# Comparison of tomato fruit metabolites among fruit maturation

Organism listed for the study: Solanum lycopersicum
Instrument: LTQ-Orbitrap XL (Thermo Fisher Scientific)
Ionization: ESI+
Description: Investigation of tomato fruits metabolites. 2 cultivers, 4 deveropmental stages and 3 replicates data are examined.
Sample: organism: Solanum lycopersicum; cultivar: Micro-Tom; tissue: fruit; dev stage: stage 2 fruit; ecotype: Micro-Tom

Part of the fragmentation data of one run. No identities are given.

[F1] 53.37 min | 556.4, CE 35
mass	370.8	371.9	538.1	538.8	539.8	548.4	549.1	550.6
Relative intensity	51	5	12	100	9	3	3	26

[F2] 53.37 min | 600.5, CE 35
mass	414.8	415.9	582.7	583.8	600.9
Relative intensity	76	11	100	12	10

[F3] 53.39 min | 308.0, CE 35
mass	279.7	287.8	289.7	290.7
Relative intensity	14	7	100	94

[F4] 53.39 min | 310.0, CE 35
mass	251.7	263.9	265.8	282.7	286.2	291.8	292.9
Relative intensity	16	4	3	5	12	100	8

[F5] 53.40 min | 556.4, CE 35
mass	370.8	371.9	471.8	513.4	538.7	539.7	550.5	556.8
Relative intensity	44	5	3	2	100	10	20	11

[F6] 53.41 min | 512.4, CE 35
mass	326.8	494.7	495.8	512.8
Relative intensity	31	100	12	19

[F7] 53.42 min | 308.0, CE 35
mass	230.8	272.8	289.7	294.3	295.9
Relative intensity	18	27	100	25	13

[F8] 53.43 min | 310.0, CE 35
mass	241.0	268.7	281.7	291.8	292.9
Relative intensity	25	48	100	81	73

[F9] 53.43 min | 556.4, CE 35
mass	370.8	371.8	538.7	539.8	550.6
Relative intensity	45	5	100	11	25

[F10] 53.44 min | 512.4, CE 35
mass	326.8	327.9	494.6	495.7
Relative intensity	30	4	100	21

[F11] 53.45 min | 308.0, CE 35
mass	157.0	248.8	272.7	286.3	289.9	290.7	298.8
Relative intensity	8	6	11	26	100	59	24

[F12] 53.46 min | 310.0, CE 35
mass	224.8	251.8	274.8	281.9	282.7	288.2	289.2	290.8	291.8	292.8
Relative intensity	9	64	47	55	29	100	35	44	61	53
